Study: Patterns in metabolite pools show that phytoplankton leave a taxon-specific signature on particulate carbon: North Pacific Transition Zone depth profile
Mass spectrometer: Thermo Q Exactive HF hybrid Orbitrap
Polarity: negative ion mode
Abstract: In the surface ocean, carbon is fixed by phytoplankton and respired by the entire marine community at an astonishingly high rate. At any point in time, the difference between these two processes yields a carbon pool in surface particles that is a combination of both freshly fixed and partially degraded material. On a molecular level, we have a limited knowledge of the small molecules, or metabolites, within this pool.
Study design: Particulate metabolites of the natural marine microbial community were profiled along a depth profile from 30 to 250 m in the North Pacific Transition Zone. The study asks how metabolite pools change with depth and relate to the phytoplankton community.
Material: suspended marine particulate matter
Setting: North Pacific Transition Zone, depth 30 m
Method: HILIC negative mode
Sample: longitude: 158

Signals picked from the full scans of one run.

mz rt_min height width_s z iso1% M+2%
60.977 9.36 1.3e5 7 - - -
61.018 9.38 3.8e5 6 - - -
145.051 9.38 2.8e5 9 - - -
91.029 9.38 2.6e5 21 - - -
82.040 9.38 2.2e5 8 - - -
134.035 9.38 1.6e5 13 - - -
86.024 9.38 1.5e5 32 - - -
123.055 9.38 1.4e5 14 - - -
171.138 9.38 1.3e5 7 - - -
213.073 9.38 1.1e5 6 - - -
214.833 9.39 3.1e5 7 - - -
212.835 9.39 3.0e5 7 - - -
61.036 9.39 2.7e5 14 - - -
227.566 9.39 2.0e5 24 - - -
116.928 9.39 1.9e5 15 - - -
259.732 9.41 4.4e5 8 - - -
171.067 9.41 1.6e5 8 - - -
206.047 9.41 1.2e5 10 - - -
152.002 9.41 7.2e4 7 - - -
257.734 9.42 3.3e5 12 - - -
221.801 9.42 2.0e5 7 - - -
255.736 9.42 1.6e5 9 - - -
138.019 9.42 1.5e5 21 - - -
125.899 9.44 6.1e5 14 - - -
146.045 9.44 4.1e5 13 - - -
61.005 9.44 1.7e5 9 - - -
348.870 9.45 4.8e5 12 - - -
61.027 9.45 3.1e5 12 - - -
223.798 9.45 2.0e5 12 - - -
227.561 9.45 1.6e5 9 - - -
72.992 9.45 1.1e5 8 - - -
225.796 9.45 9.7e4 11 - - -
350.868 9.45 8.8e4 8 - - -
60.870 9.47 5.7e5 6 - - -
127.896 9.47 2.6e5 15 - - -
102.055 9.47 1.1e5 9 - - -
114.055 9.48 3.9e5 9 - - -
82.029 9.48 1.5e5 17 - - -
91.039 9.48 1.1e5 29 - - -
215.781 9.51 2.8e5 12 - - -
305.018 9.51 1.1e5 4 - - -
176.817 9.53 5.9e5 11 - - -
180.812 9.53 4.4e5 12 - - -
213.784 9.53 4.2e5 13 - - -
211.786 9.53 2.3e5 13 - - -
129.055 9.53 1.4e5 41 - - -
182.810 9.53 1.2e5 7 - - -
60.975 9.53 1.2e5 26 - - -
226.054 9.53 9.4e4 26 - - -
103.998 9.54 2.1e5 52 - - -
157.015 9.54 8.8e4 12 - - -
81.045 9.56 1.2e5 14 - - -
192.087 9.56 1.1e5 12 - - -
182.012 9.56 1.1e5 13 - - -
217.779 9.56 7.6e4 13 - - -
83.024 9.57 4.7e5 10 - - -
72.992 9.57 1.2e5 8 - - -
82.040 9.59 1.2e5 9 - - -
114.019 9.59 8.7e4 4 - - -
189.088 9.60 2.7e5 21 - - -
256.060 9.60 2.3e5 12 - - -
173.828 9.60 2.1e5 14 - - -
184.061 9.60 1.3e5 23 - - -
132.056 9.62 5.5e5 4 - - -
215.033 9.62 4.2e5 14 - - -
227.563 9.62 2.0e5 12 - - -
245.044 9.62 1.6e5 17 - - -
110.035 9.62 1.2e5 10 - - -
148.051 9.62 1.2e5 9 - - -
107.024 9.62 1.1e5 5 - - -
95.024 9.62 9.8e4 15 - - -
93.008 9.62 8.7e4 20 - - -
61.027 9.63 2.4e5 14 - - -
147.029 9.63 1.7e5 33 - - -
258.983 9.63 1.5e5 12 - - -
141.066 9.63 1.5e5 9 - - -
135.029 9.63 1.1e5 18 - - -
215.056 9.63 1.1e5 22 - - -
197.808 9.65 5.4e5 4 - - -
195.811 9.65 4.2e5 4 - - -
136.891 9.65 3.1e5 33 - - -
145.051 9.65 2.6e5 9 - - -
118.040 9.65 2.0e5 6 - - -
120.056 9.65 1.9e5 22 - - -
157.050 9.65 1.9e5 36 - - -
138.874 9.65 1.7e5 10 - - -
136.051 9.65 1.5e5 12 - - -
159.066 9.65 1.4e5 16 - - -
123.055 9.65 1.3e5 8 - - -
304.017 9.65 1.2e5 10 - - -
173.045 9.65 1.2e5 37 - - -
105.045 9.65 1.1e5 7 - - -
186.078 9.65 9.4e4 7 - - -
217.030 9.66 1.8e5 11 - - -
326.008 9.68 1.8e5 8 - - -
136.877 9.68 1.7e5 12 - - -
324.009 9.68 1.5e5 11 - - -
130.956 9.68 1.3e5 16 - - -
95.979 9.68 8.8e4 24 - - -
238.109 9.68 7.2e4 12 - - -
